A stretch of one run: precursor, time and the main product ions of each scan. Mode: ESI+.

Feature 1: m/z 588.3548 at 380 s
97.065 / 8%; 121.012 / 4%; 124.062 / 4%; 181.050 / 5%; 247.895 / 3%; 321.114 / 7%; 328.118 / 21%; 330.134 / 6%; 365.137 / 5%; 381.945 / 4%; 398.196 / 13%; 408.178 / 8%; 426.192 / 61%; 430.799 / 4%; 482.256 / 29%; 556.327 / 17%; 588.354 / 100%

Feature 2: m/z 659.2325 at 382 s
54.950 / 4%; 58.889 / 4%; 111.007 / 4%; 236.159 / 5%; 240.899 / 5%; 314.100 / 5%; 333.890 / 14%; 333.929 / 10%; 375.067 / 7%; 406.087 / 19%; 407.096 / 6%; 421.274 / 6%; 659.231 / 100%

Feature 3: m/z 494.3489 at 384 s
231.138 / 5%; 258.149 / 100%; 302.175 / 37%; 320.186 / 22%; 333.888 / 4%; 346.200 / 4%; 358.238 / 10%; 402.266 / 7%; 420.277 / 8%; 432.311 / 29%; 476.338 / 4%; 494.348 / 34%

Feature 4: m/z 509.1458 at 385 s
82.914 / 5%; 114.985 / 4%; 123.983 / 4%; 137.060 / 100%; 139.039 / 11%; 151.039 / 56%; 153.018 / 21%; 181.050 / 54%; 217.049 / 5%; 221.080 / 8%; 247.060 / 30%; 303.904 / 4%; 333.902 / 10%; 351.086 / 5%; 355.082 / 20%; 357.133 / 18%; 381.116 / 19%; 383.114 / 22%; 509.146 / 32%

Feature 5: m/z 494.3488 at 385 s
258.149 / 100%; 302.175 / 44%; 320.185 / 20%; 346.202 / 6%; 358.239 / 11%; 402.264 / 6%; 420.274 / 7%; 432.311 / 32%; 476.337 / 4%; 494.348 / 33%

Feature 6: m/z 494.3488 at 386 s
231.138 / 5%; 258.149 / 100%; 302.176 / 38%; 320.186 / 27%; 346.202 / 5%; 358.238 / 9%; 402.265 / 6%; 420.273 / 9%; 432.312 / 34%; 494.347 / 35%

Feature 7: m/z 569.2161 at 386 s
135.081 / 15%; 161.097 / 8%; 173.096 / 17%; 191.107 / 8%; 227.084 / 100%; 333.918 / 6%; 359.141 / 4%

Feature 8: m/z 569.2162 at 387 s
135.081 / 17%; 161.097 / 14%; 173.096 / 15%; 191.106 / 8%; 209.117 / 4%; 227.084 / 100%; 383.174 / 4%; 471.223 / 8%

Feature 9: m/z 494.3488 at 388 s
258.149 / 100%; 302.176 / 36%; 320.186 / 30%; 346.201 / 6%; 358.238 / 11%; 402.264 / 4%; 420.276 / 10%; 432.312 / 35%; 494.348 / 34%

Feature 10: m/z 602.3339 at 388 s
356.114 / 25%; 410.160 / 15%; 428.171 / 79%; 454.186 / 8%; 510.250 / 11%; 528.260 / 100%

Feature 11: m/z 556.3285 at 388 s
82.917 / 2%; 108.951 / 1%; 179.904 / 1%; 200.946 / 1%; 269.081 / 1%; 285.076 / 4%; 295.277 / 1%; 296.031 / 1%; 297.078 / 2%; 311.128 / 1%; 321.113 / 1%; 328.118 / 1%; 333.114 / 2%; 333.909 / 4%; 337.143 / 3%; 339.124 / 5%; 364.157 / 2%; 365.140 / 2%; 383.149 / 23%; 397.165 / 3%; 408.178 / 1%; 421.200 / 2%; 426.191 / 11%; 439.212 / 2%; 450.254 / 1%; 464.245 / 1%; 507.270 / 1%; 550.715 / 1%; 556.327 / 100%

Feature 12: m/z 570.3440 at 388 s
57.071 / 6%; 279.065 / 5%; 283.097 / 9%; 295.100 / 5%; 296.069 / 5%; 307.097 / 4%; 307.134 / 7%; 311.092 / 100%; 319.135 / 7%; 321.149 / 9%; 331.135 / 5%; 337.144 / 21%; 361.144 / 8%; 379.154 / 28%; 391.156 / 5%; 435.216 / 7%; 453.227 / 15%; 465.230 / 11%; 496.267 / 4%; 570.343 / 5%

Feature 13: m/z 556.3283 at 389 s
57.071 / 2%; 138.075 / 2%; 188.034 / 2%; 241.085 / 2%; 285.076 / 2%; 337.144 / 2%; 339.124 / 3%; 365.140 / 3%; 373.149 / 2%; 373.923 / 2%; 383.150 / 19%; 383.294 / 2%; 397.161 / 3%; 421.201 / 2%; 426.191 / 14%; 439.216 / 2%; 556.327 / 100%

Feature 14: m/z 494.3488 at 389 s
137.060 / 4%; 258.149 / 100%; 302.175 / 33%; 320.186 / 27%; 333.882 / 7%; 333.920 / 6%; 346.201 / 5%; 358.239 / 10%; 402.266 / 4%; 420.275 / 6%; 432.312 / 28%; 494.349 / 34%

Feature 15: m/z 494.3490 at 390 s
231.139 / 7%; 258.149 / 100%; 302.176 / 35%; 320.186 / 33%; 346.201 / 5%; 358.238 / 13%; 402.267 / 4%; 420.275 / 5%; 432.312 / 31%; 494.347 / 36%

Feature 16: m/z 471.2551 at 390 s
261.107 / 61%; 293.134 / 8%; 323.144 / 14%; 333.910 / 6%; 347.180 / 100%; 379.207 / 5%; 409.218 / 26%; 423.232 / 7%

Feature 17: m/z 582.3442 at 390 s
102.928 / 5%; 281.170 / 5%; 333.866 / 10%; 333.907 / 8%; 339.111 / 16%; 354.134 / 9%; 547.483 / 5%; 582.343 / 100%

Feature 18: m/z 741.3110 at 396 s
190.864 / 7%; 221.877 / 8%; 261.110 / 80%; 315.839 / 7%; 380.741 / 8%; 514.211 / 11%; 741.307 / 100%

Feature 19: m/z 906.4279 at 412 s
125.116 / 5%; 184.784 / 5%; 369.009 / 5%; 507.180 / 9%; 525.190 / 28%; 537.227 / 6%; 556.236 / 10%; 581.254 / 100%; 584.226 / 9%; 609.245 / 6%; 612.297 / 14%; 640.291 / 92%; 651.482 / 5%; 658.297 / 6%; 686.371 / 12%; 709.230 / 6%; 714.370 / 23%; 776.301 / 8%; 786.352 / 6%; 832.356 / 77%; 888.473 / 5%; 906.427 / 18%

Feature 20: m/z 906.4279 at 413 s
110.103 / 4%; 205.209 / 6%; 474.106 / 5%; 481.166 / 8%; 507.180 / 8%; 525.191 / 27%; 535.184 / 7%; 556.241 / 7%; 581.253 / 100%; 584.226 / 13%; 609.244 / 8%; 612.298 / 15%; 639.285 / 9%; 640.290 / 89%; 686.370 / 15%; 714.367 / 24%; 776.292 / 9%; 786.358 / 6%; 814.346 / 9%; 832.351 / 72%; 863.933 / 7%; 906.423 / 32%

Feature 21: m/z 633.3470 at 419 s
54.039 / 4%; 114.007 / 6%; 164.958 / 7%; 260.105 / 6%; 333.151 / 10%; 365.160 / 18%; 459.184 / 20%; 473.564 / 6%; 633.345 / 100%

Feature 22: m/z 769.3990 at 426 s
67.058 / 5%; 206.265 / 6%; 219.817 / 7%; 300.200 / 6%; 467.191 / 12%; 543.275 / 13%; 677.289 / 6%; 769.398 / 100%

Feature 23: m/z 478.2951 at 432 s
303.179 / 7%; 304.181 / 8%; 306.279 / 100%; 433.316 / 4%; 434.318 / 23%

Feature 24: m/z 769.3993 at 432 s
82.918 / 5%; 333.888 / 8%; 333.924 / 12%; 360.341 / 4%; 467.190 / 10%; 543.279 / 21%; 646.772 / 6%; 670.311 / 9%; 753.851 / 5%; 769.397 / 100%

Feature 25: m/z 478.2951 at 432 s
302.175 / 5%; 303.179 / 8%; 304.182 / 11%; 306.279 / 100%; 404.269 / 4%; 433.319 / 4%; 434.318 / 26%

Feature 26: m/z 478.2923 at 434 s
303.179 / 5%; 304.182 / 5%; 306.279 / 100%; 360.245 / 4%; 404.272 / 5%; 434.317 / 25%; 460.278 / 5%

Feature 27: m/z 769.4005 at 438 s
54.963 / 2%; 57.060 / 2%; 80.028 / 2%; 163.039 / 45%; 173.097 / 3%; 249.112 / 3%; 265.179 / 4%; 467.190 / 17%; 543.280 / 11%; 681.156 / 3%; 699.107 / 3%; 708.905 / 3%; 769.398 / 100%

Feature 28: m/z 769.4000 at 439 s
96.914 / 4%; 135.081 / 6%; 163.039 / 100%; 173.096 / 7%; 265.181 / 8%; 293.139 / 5%; 467.190 / 11%; 543.280 / 11%; 769.402 / 78%

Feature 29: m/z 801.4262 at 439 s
65.940 / 5%; 160.088 / 6%; 216.206 / 6%; 298.072 / 6%; 333.882 / 9%; 333.916 / 11%; 467.189 / 8%; 499.212 / 10%; 543.280 / 9%; 769.406 / 27%; 801.425 / 100%

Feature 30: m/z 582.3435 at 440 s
265.181 / 2%; 311.116 / 30%; 339.111 / 29%; 420.178 / 3%; 493.246 / 6%; 567.319 / 48%; 582.343 / 100%

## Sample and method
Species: Berberis aquifolium
MS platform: Orbitrap Fusion
Setting: botanical garden, adult live plants
Material: leaf
Data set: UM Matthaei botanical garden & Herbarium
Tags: Plant peptides
Accession: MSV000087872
